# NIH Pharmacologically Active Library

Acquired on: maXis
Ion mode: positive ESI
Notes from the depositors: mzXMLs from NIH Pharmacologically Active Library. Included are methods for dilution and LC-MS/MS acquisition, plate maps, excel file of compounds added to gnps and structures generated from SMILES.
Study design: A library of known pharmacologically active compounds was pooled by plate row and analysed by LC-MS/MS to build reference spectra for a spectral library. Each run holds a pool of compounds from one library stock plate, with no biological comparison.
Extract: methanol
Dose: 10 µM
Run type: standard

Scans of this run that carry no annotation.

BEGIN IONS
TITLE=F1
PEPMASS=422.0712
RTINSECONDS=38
94.0629 31
101.0006 22
114.1125 24
156.9763 25
180.9632 30
184.9719 23
192.8889 27
210.9805 22
267.2751 35
273.0196 33
288.0249 26
301.0297 25
303.0360 25
306.0591 24
314.0167 22
318.8958 32
333.0428 22
335.0627 35
339.0447 30
341.0193 29
343.0439 31
359.0109 23
361.0631 26
370.0463 26
371.0326 62
372.0592 50
373.0587 100
376.0433 27
END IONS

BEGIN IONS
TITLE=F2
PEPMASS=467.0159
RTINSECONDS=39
96.0828 29
113.1069 78
122.8992 30
141.1097 29
306.0264 28
314.0095 56
315.0190 29
322.0276 33
335.0672 36
342.7857 29
349.0841 31
365.9378 33
382.9585 37
384.9632 100
386.9934 42
388.9899 42
389.9878 52
404.9908 50
410.9639 29
411.9743 38
412.9832 54
413.9749 55
414.9811 83
415.9962 58
416.9941 52
418.0062 60
418.9874 29
420.0132 35
END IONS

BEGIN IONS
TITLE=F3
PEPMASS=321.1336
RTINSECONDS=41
87.0356 7
133.8546 21
136.0627 100
137.0560 22
162.9712 16
164.9401 19
176.0172 7
180.9732 17
215.9531 7
234.9471 5
242.0713 19
243.0672 21
264.1701 16
277.8390 14
END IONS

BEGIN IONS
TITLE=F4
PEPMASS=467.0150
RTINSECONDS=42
96.0832 38
111.0903 50
112.9123 31
113.1095 96
274.0303 29
305.0380 34
309.0621 29
314.0226 53
324.1350 30
331.0333 41
334.0572 31
336.0864 33
350.0468 34
351.0753 32
357.0301 29
384.9567 31
387.9991 34
390.0235 29
410.9362 39
410.9690 41
411.9754 53
412.9746 92
413.9874 52
414.9837 85
416.0003 100
416.9937 80
417.9899 29
418.9973 51
END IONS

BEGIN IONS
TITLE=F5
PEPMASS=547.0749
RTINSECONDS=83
165.0756 46
166.9348 31
201.7654 63
206.0998 100
249.8350 52
286.0383 52
296.0140 30
296.0431 61
298.9095 47
302.0250 34
324.0058 37
335.9986 46
345.8808 13
405.9089 54
411.1971 35
416.7432 29
431.9457 40
447.8965 29
450.8289 27
457.0754 30
END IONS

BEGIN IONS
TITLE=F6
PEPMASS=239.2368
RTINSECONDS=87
101.9512 20
102.0054 18
106.0389 14
115.9639 23
123.0673 20
134.0554 16
134.8516 25
134.8932 4
134.9510 21
137.0819 25
137.9596 22
151.0536 18
152.9234 24
159.0156 12
160.9895 20
165.0836 23
168.9238 21
173.0097 29
174.0374 20
185.1348 18
191.0802 23
191.9534 30
198.0400 17
199.0374 19
205.9176 12
206.1029 100
209.0225 27
225.0623 15
END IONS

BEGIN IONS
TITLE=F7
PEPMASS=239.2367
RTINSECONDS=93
61.0744 10
79.1032 23
90.9390 15
106.9261 15
110.0711 13
123.0517 15
130.9941 15
136.0496 14
136.0700 10
137.0748 21
150.0473 16
165.0792 35
169.9133 15
170.0145 22
174.0439 19
184.0124 15
190.0736 17
191.0773 18
192.0883 21
198.0427 10
199.0369 100
199.0635 10
206.1089 34
207.1044 14
210.0335 15
210.1114 13
225.0621 10
227.0519 14
END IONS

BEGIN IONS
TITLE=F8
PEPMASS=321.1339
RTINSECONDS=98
119.0292 24
120.0324 24
136.0606 100
145.0165 10
149.0736 24
170.0145 29
199.0888 19
232.9078 18
242.0746 52
244.0616 32
250.9661 22
END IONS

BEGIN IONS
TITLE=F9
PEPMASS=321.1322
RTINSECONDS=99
136.0602 100
137.0584 12
139.8854 8
163.9728 17
164.9607 17
172.2040 4
176.0279 17
184.0285 26
206.0946 21
213.0993 14
241.9021 19
242.0795 21
243.0787 19
260.8423 17
END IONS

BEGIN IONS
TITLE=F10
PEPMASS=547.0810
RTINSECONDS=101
72.0843 35
139.0041 27
165.0681 29
179.1313 26
191.0741 38
205.0928 32
206.1046 100
208.1139 31
219.9969 28
242.0725 25
254.8722 23
271.0087 28
272.0047 21
281.9919 27
286.0317 25
286.1180 22
287.0277 31
287.0985 28
288.0334 23
294.0128 24
297.0272 24
322.0089 23
331.9984 23
438.8614 28
471.2006 24
473.1252 27
518.0568 23
545.4555 23
END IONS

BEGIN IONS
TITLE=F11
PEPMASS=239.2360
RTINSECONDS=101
96.0501 26
108.0569 31
113.9681 23
122.0716 24
122.9723 22
123.0650 51
125.9388 26
126.9683 24
130.8552 23
134.0621 23
135.0711 23
136.0528 26
137.0828 33
138.0660 31
145.0170 36
152.8199 22
166.0644 23
166.9916 22
169.0246 24
174.0399 41
185.0263 26
190.0771 26
198.0378 38
199.0364 100
201.9213 22
206.0991 32
209.0251 22
225.0711 26
END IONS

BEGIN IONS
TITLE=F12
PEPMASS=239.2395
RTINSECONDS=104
110.0670 21
115.0076 26
117.9029 20
123.0646 24
129.9780 14
135.9541 22
136.0482 17
137.0890 18
139.9987 25
145.0122 21
151.0634 23
157.0216 16
169.0196 17
171.0232 19
172.0242 24
174.0769 19
178.0835 21
179.1182 29
183.0177 18
184.0127 16
190.0732 22
191.0768 19
197.0219 18
198.0345 17
199.0363 100
199.0891 15
206.1020 38
208.9334 24
END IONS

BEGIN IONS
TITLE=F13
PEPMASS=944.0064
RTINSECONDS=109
126.0279 47
438.8899 52
486.7723 26
520.9185 33
566.7394 21
679.3930 50
735.5629 28
780.6829 37
794.8948 23
796.6298 36
827.6897 36
831.8636 17
835.4612 12
944.0032 100
END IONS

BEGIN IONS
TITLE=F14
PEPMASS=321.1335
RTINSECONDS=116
54.9445 31
128.8932 23
134.9787 35
136.0638 100
136.9235 38
152.9529 35
182.9422 31
192.9473 41
END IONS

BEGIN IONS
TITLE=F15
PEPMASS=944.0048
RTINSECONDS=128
115.0373 36
158.9603 33
193.0468 24
339.1919 32
365.0937 46
398.2428 36
442.3082 11
489.4644 4
525.1392 26
534.8073 9
593.7459 15
634.6978 31
635.6960 36
682.9475 26
691.1540 37
707.6558 23
747.2108 33
753.2349 46
787.6459 29
867.9026 18
928.3062 21
944.0005 100
END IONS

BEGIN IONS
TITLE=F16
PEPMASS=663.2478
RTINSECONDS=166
78.1098 24
136.0656 27
147.0950 39
179.9130 38
239.7867 26
246.2185 28
249.9900 27
304.8969 40
326.9981 23
341.1453 29
343.1100 100
344.1153 48
345.1087 17
346.2374 16
356.8430 30
357.9982 36
389.9144 27
397.8979 23
417.8139 24
458.8105 20
472.8187 18
495.0116 27
502.8496 23
528.2369 19
528.8226 30
551.3434 29
566.9403 28
618.4173 23
END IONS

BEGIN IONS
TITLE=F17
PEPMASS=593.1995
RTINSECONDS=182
126.1556 12
161.0980 11
173.9665 12
186.0947 14
187.0952 12
203.0571 12
206.1149 11
225.0115 14
227.2353 12
228.2054 12
232.0127 11
250.0231 16
267.1487 12
268.0376 100
269.0406 11
270.0333 34
286.0455 25
287.0472 20
288.0489 16
289.0641 13
296.0505 14
327.0662 13
328.0651 25
330.2089 12
346.0645 13
364.7288 12
387.0776 12
430.3266 11
END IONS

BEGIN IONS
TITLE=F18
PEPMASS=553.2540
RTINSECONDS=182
121.0662 17
129.1668 14
133.9701 24
156.9467 12
166.9454 25
168.1873 14
179.0757 19
206.1204 17
236.9348 10
257.9735 15
288.0269 22
288.1217 100
289.1208 33
290.1284 16
304.9452 12
332.8581 11
343.0003 14
370.0852 12
375.3341 26
380.7443 9
380.9967 11
388.8849 17
424.9348 11
431.0412 16
433.0891 17
453.9626 18
458.8142 12
525.2443 5
END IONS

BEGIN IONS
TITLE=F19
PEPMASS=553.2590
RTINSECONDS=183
121.0620 17
146.8683 17
167.9940 13
185.9348 14
206.1122 12
227.1787 15
248.9056 11
281.1275 17
288.1201 100
288.9266 12
289.1273 15
315.1369 12
418.8726 13
434.0472 11
474.9290 17
END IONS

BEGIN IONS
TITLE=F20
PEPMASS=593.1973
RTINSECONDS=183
121.0709 17
180.0065 15
186.0830 16
208.9537 17
225.9653 15
246.0032 18
251.0581 18
251.8630 22
252.0225 15
254.9172 23
256.0307 15
268.0378 100
269.0410 25
270.0330 73
271.0181 16
271.0443 16
286.0464 77
287.0573 26
288.0448 48
289.0465 16
312.0422 17
327.2287 16
328.0485 46
330.0576 26
330.9007 16
346.0643 31
348.0648 23
416.8220 17
END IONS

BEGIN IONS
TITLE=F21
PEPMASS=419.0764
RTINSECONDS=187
46.9535 6
48.0661 8
70.8912 11
85.1043 16
102.0879 13
109.9981 16
119.0728 15
120.0836 18
123.1097 20
131.0597 100
132.0627 24
133.0732 14
136.9072 17
150.0669 16
159.0583 9
194.9988 16
216.1232 21
245.9842 13
259.0969 16
261.1128 16
264.8441 20
289.0160 24
291.1974 11
300.8129 16
306.0446 14
335.1828 8
336.9305 13
363.1494 12
END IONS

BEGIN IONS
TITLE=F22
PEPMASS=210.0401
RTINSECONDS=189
44.9019 19
90.9068 6
104.0458 13
106.8541 13
117.0593 20
131.0564 55
132.0626 16
132.1265 17
133.0754 40
141.0225 19
143.0697 15
145.9144 23
154.0749 14
168.9134 12
169.0746 37
170.0827 100
170.1132 5
181.9314 6
193.9578 19
198.0773 56
END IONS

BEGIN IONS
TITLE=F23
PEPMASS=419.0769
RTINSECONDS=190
71.9898 7
87.8623 10
101.9472 11
104.0480 11
112.9591 13
118.0672 22
120.0806 11
123.1182 9
130.8873 13
131.0593 100
132.0657 9
134.9534 8
145.0503 9
151.9430 8
155.0773 11
160.0062 9
160.0943 10
162.1140 16
205.1987 10
250.9823 9
273.1454 10
289.0139 21
290.0257 10
304.8100 14
308.9802 11
342.1497 9
359.1100 11
362.9828 10
END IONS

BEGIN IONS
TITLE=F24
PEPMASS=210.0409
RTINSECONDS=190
57.0746 15
78.0570 13
88.8745 15
104.0450 28
114.8881 13
117.0551 10
119.0708 12
130.0597 16
131.0607 54
132.0123 8
132.0683 30
135.0829 17
138.9621 13
142.0551 15
143.8303 9
144.0799 12
151.0662 16
153.8899 10
155.0563 14
169.0352 12
169.0712 40
169.9110 12
170.0814 100
173.0936 11
186.1818 6
194.9211 6
198.0775 42
END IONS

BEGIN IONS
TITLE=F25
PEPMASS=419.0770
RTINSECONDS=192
60.9580 10
76.8956 10
90.0513 17
104.0319 10
131.0584 100
132.0560 10
133.0898 13
142.9939 11
144.8445 13
168.8880 13
176.2188 13
178.9055 20
200.9756 9
227.1129 12
229.9352 9
245.9723 9
274.8591 10
279.0592 11
281.1745 16
286.9983 11
289.0229 31
313.0912 8
316.2972 10
318.9008 13
323.2233 12
325.3488 10
327.0275 10
389.1491 10
END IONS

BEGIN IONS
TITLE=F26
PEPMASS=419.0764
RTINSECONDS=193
65.0525 11
83.9279 10
91.9041 9
104.0493 10
120.0831 10
122.0407 5
122.1155 9
123.1139 11
131.0600 100
132.0696 9
132.9747 5
133.0734 10
140.0601 8
179.0385 4
197.0138 10
197.1423 9
224.9045 9
245.9806 9
289.0186 14
290.0070 9
299.1896 9
336.4052 13
417.1717 9
END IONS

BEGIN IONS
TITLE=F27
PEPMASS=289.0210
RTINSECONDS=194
105.0596 41
115.0568 39
118.0698 58
119.0730 100
119.1338 11
120.0764 56
121.0598 49
141.0707 44
152.1100 41
158.9030 47
160.1071 69
169.9501 41
174.1218 54
183.9346 40
199.0163 5
202.1142 40
228.1127 39
END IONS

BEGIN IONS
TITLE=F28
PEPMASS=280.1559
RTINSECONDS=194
51.8986 31
91.0522 19
109.1149 18
115.0482 33
118.0695 17
121.0638 100
122.0692 22
122.8887 5
123.1160 12
138.0626 14
144.0560 16
145.0672 19
147.0838 21
150.0915 7
159.0811 14
161.0957 24
161.1160 16
162.9680 17
167.1051 19
171.0780 18
188.1042 20
205.8322 20
206.1145 16
207.1163 10
233.9087 19
244.1429 10
280.1555 19
END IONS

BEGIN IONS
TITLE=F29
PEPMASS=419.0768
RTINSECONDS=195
79.9180 13
84.0044 10
85.9032 7
104.0512 13
105.0473 17
118.0651 11
120.0806 28
120.1090 11
128.9476 10
131.0591 100
131.9255 15
132.0685 15
133.0733 8
156.9494 13
166.8711 8
230.0526 12
245.9781 10
252.1252 15
271.1000 6
279.1552 13
287.0013 6
287.9969 12
289.0206 24
290.0167 10
293.0245 6
307.8268 10
314.2259 8
339.8306 5
END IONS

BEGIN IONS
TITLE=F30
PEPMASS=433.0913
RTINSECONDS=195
103.9668 24
131.0627 43
145.0695 43
147.0907 100
148.1034 38
155.0377 37
163.1231 15
209.1205 37
213.1143 35
214.0219 39
238.2605 36
283.9209 36
286.9912 16
297.0552 41
313.2141 28
355.1607 24
360.8700 37
416.2410 24
431.2650 30
END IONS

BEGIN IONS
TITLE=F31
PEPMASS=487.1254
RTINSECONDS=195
96.0464 17
104.1028 25
131.0627 22
140.0765 17
161.1059 22
194.0385 18
196.0259 16
197.0807 26
212.0899 18
213.0969 21
216.1235 18
219.0860 18
256.8115 20
269.1242 17
275.0303 26
278.0099 15
281.0307 25
285.0086 23
288.0110 19
289.0009 20
293.0314 100
294.0340 33
295.0286 34
303.0227 19
304.0264 14
305.0255 18
305.1333 22
307.0207 13
END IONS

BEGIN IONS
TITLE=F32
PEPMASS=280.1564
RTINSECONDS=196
67.0696 4
92.9372 4
115.0545 4
116.0608 6
121.0641 100
121.1310 4
122.0657 10
125.9880 4
128.0562 5
129.0643 6
130.0642 4
130.8393 5
131.0481 7
144.0544 4
145.0615 10
145.0919 4
146.0699 6
147.0737 8
148.0846 5
159.0777 10
160.0866 5
172.0753 5
174.0873 4
175.1059 4
175.1135 5
188.1042 4
206.1167 7
207.1275 7
END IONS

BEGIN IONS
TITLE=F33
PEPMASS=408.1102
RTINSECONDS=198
118.0693 14
119.0663 12
125.0915 15
133.0066 13
134.0070 13
134.0958 29
138.0414 13
149.0347 21
159.0583 12
160.0414 15
178.0144 17
180.0864 16
182.0845 18
197.1280 12
210.0944 15
223.0246 13
224.1079 13
232.0061 25
234.0147 12
255.1299 16
270.3138 14
275.0130 100
276.0168 31
277.0181 13
324.2325 13
363.0280 24
380.0884 13
406.2068 12
END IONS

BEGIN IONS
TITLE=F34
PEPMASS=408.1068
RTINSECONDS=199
85.9843 10
94.0284 9
103.0292 10
120.0413 10
123.0232 10
134.0393 9
134.0990 9
150.0352 12
153.9935 9
199.0104 10
203.0062 9
225.0969 11
232.0081 16
237.1004 12
242.9220 12
243.0554 10
244.9582 9
271.1653 10
274.8783 10
275.0120 100
276.0148 29
277.0059 14
284.8706 10
296.1671 13
297.9098 11
337.9213 14
362.1298 10
378.0605 15
END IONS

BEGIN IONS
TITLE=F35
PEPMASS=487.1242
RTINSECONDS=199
61.0931 19
95.0444 19
121.0684 14
135.0045 17
212.0916 21
214.1032 25
219.1064 19
228.0643 18
230.0675 16
243.0679 23
272.3038 15
278.0158 14
288.0014 15
293.0322 100
294.0386 60
295.0302 78
300.1332 17
301.0373 15
303.0272 57
304.0328 16
305.0270 29
306.0203 19
339.9330 15
354.8791 16
374.8332 18
393.8583 23
417.1751 19
451.9803 21
END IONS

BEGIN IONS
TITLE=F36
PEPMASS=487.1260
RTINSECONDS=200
123.9408 18
144.0377 22
153.1866 13
168.9158 20
170.8901 13
172.1230 21
197.0801 20
202.2437 15
211.0904 15
212.0830 16
212.1021 16
276.8845 15
277.1760 16
279.0099 13
281.0265 15
290.0069 21
293.0287 100
294.0365 35
295.0318 53
300.1292 15
303.0299 32
304.0331 14
305.0169 24
305.0397 15
334.3445 15
368.8910 15
378.8586 13
401.1154 14
END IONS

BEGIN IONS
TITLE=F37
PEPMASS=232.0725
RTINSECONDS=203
56.0343 31
72.0354 33
89.0378 28
103.0555 29
106.0642 40
107.0662 36
118.0239 36
118.0622 32
119.0743 100
128.9430 26
129.8668 34
130.0640 85
131.0645 71
132.0708 36
133.0847 42
134.0900 36
145.0742 35
147.0829 36
147.1070 38
151.0589 29
158.0784 27
159.0232 27
160.1068 41
175.1105 32
185.1104 33
215.1676 36
228.8254 40
229.9468 34
END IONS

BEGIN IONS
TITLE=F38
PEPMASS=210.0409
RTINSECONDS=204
48.0302 13
104.9512 11
105.0573 13
110.9751 11
117.0560 32
118.0606 20
119.0699 17
120.9983 14
125.0024 11
128.0494 14
130.0459 13
131.0604 100
132.0696 22
133.0725 23
138.8352 13
141.1880 10
145.0717 10
148.0862 11
151.0684 16
158.0757 11
166.0773 10
167.7977 10
169.0749 78
170.0828 97
182.8749 13
183.0876 10
198.0773 57
END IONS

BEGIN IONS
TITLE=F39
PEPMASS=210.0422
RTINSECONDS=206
88.1161 9
91.0491 8
97.9930 8
104.0499 20
117.0550 10
117.8747 11
118.0629 12
119.0696 14
123.0054 10
130.0544 12
131.0101 7
131.0585 100
132.0635 27
133.0708 18
145.0094 7
145.0765 9
151.0631 7
152.0606 9
160.0815 8
164.0546 9
168.0711 9
169.0737 23
170.0821 95
175.1051 7
186.9264 10
198.0780 23
END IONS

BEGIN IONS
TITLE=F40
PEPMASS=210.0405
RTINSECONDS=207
54.0380 13
95.9060 10
100.9248 10
104.0472 31
117.0560 10
118.0623 19
119.0713 12
120.0566 10
120.0740 10
128.0541 10
131.0011 9
131.0596 100
132.0647 43
133.0741 20
151.0592 21
151.0781 11
152.0658 11
152.9505 9
160.0817 12
161.1108 11
164.9150 9
166.9610 9
169.0719 17
169.1076 9
170.0824 38
181.0252 9
181.0627 9
198.0766 10
END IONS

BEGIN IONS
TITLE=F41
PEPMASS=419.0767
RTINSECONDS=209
58.9299 4
60.0490 3
84.0865 3
85.9179 3
104.0495 10
107.0765 3
118.0638 5
119.0690 6
120.0792 17
129.9167 3
131.0588 100
132.0627 10
133.0750 6
151.0629 3
159.0835 3
162.0393 3
162.1129 3
174.8840 3
177.0782 3
196.0843 3
239.1490 3
241.8777 3
245.9765 7
251.8627 3
259.8568 3
287.0045 5
289.0165 34
371.1315 3
END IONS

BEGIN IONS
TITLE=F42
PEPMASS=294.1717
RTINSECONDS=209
111.9965 10
112.9168 15
116.0623 12
121.0643 100
122.0625 23
127.9775 14
130.0755 16
131.0603 13
132.0420 12
141.0757 12
144.0547 12
145.0574 11
145.0838 16
147.0515 14
147.0781 10
150.0851 25
151.0928 15
152.9874 11
156.0787 20
161.0956 10
163.1001 14
171.0799 11
172.0711 18
197.1336 13
206.1125 23
210.8162 13
224.1347 13
250.1662 10
END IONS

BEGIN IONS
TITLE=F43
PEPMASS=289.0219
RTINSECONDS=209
71.9628 22
98.9847 16
104.0479 24
117.1434 27
117.8661 9
118.0698 57
119.0741 45
120.0808 100
131.0626 27
132.0786 28
138.0906 22
143.0936 27
144.0906 15
147.0877 30
151.0610 15
160.1018 5
162.1102 17
198.9627 24
202.9410 22
205.0703 24
208.9678 20
215.0683 18
218.9533 10
239.1183 18
245.9842 32
271.9853 12
272.8920 18
287.0090 24
END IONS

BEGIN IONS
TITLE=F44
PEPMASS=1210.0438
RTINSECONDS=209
120.0718 45
276.9413 47
288.8789 44
289.0146 100
290.0065 43
378.8555 24
508.8344 54
526.4267 37
535.1070 27
537.7762 33
667.4739 33
685.1606 34
716.8248 33
756.6098 33
806.4596 30
810.6308 41
822.6721 33
832.6240 34
862.1958 49
869.1646 47
869.2350 40
930.8315 67
952.9379 39
974.4895 30
976.5597 29
986.7245 34
1037.0300 30
1165.5120 33
END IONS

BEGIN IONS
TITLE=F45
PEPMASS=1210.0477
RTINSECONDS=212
120.0891 8
120.9522 6
168.9650 8
175.1998 11
218.0027 11
221.1082 7
245.9682 7
246.9869 6
247.2591 9
276.0804 13
288.8954 7
289.0183 100
289.0807 9
290.0212 28
291.1631 11
329.2473 8
523.3206 6
572.8453 10
603.0451 8
766.7214 12
812.8355 9
826.8093 6
830.9638 10
871.9822 9
902.6335 6
921.9697 7
977.5972 6
1130.7649 7
END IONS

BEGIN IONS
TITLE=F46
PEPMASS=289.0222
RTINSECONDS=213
53.9386 6
73.8920 5
91.0547 10
93.0642 6
95.0832 7
103.0575 10
103.1384 5
106.0615 8
117.0565 9
118.0648 70
119.0710 47
120.0796 100
121.0828 7
132.0773 14
144.0875 7
148.0937 6
148.9427 6
151.0594 9
152.0730 5
156.0455 5
160.9853 5
162.1119 11
217.9444 10
231.9601 8
245.9764 17
257.9784 6
286.8697 5
289.0193 21
END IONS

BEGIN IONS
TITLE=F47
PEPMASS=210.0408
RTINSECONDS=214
54.9166 4
89.0372 4
89.1130 4
93.0563 4
104.0492 18
115.0530 4
116.0538 6
117.0565 16
118.0627 17
119.0688 14
120.0830 5
131.0587 100
132.0676 37
133.0762 17
134.0786 4
145.0755 8
147.0782 4
151.0609 10
152.0645 8
154.9634 5
169.0729 6
170.0826 8
170.1603 4
174.0972 6
END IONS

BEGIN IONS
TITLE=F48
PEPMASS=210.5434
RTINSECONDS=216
49.0676 9
57.8895 7
62.0286 7
69.9559 6
72.0270 6
84.0683 7
91.9765 6
95.0560 6
104.0510 8
105.0601 8
117.0590 14
118.0624 7
119.0522 6
119.0693 26
131.0594 100
131.8614 6
132.0661 41
133.0739 22
134.0796 7
134.1015 6
137.0447 9
138.9621 6
143.0654 9
151.0601 16
160.0842 8
169.0757 10
170.0872 16
198.0765 7
END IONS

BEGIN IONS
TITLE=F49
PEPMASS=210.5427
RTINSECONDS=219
62.9917 5
101.0269 3
104.0196 4
104.0477 10
106.0610 5
112.9549 3
113.8770 4
117.0579 11
118.0628 10
119.0704 25
124.0402 3
131.0585 100
132.0658 26
133.0751 10
133.0962 4
144.0715 6
145.0732 6
151.0623 8
154.8172 4
158.0660 6
160.0847 4
169.0700 3
170.0813 9
174.1018 7
175.0579 3
175.1106 4
198.0778 5
198.2083 3
END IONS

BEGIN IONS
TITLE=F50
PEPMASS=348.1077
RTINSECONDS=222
122.0604 16
134.0462 20
149.0447 23
160.0386 100
162.0368 22
164.1108 19
170.1316 32
179.0303 22
194.8599 23
205.0276 40
218.8856 30
224.0032 55
225.0714 19
228.9941 8
234.9783 25
241.0335 19
241.8747 9
249.8956 5
253.1595 17
266.8790 22
271.1228 15
305.1123 22
315.0165 20
346.3040 9
END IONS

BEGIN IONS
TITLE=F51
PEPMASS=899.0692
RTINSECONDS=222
131.0586 75
133.0595 28
191.0858 29
209.1895 30
291.1461 33
354.0848 29
375.9286 28
380.4223 33
389.1169 29
392.9978 31
417.0576 100
418.0674 33
420.4094 25
424.0248 25
438.6662 29
439.5086 46
447.1569 28
448.8336 32
478.9795 27
479.0278 29
479.8777 28
480.9922 78
481.9926 41
482.9897 84
497.0240 30
574.7249 28
718.7714 28
869.0006 33
END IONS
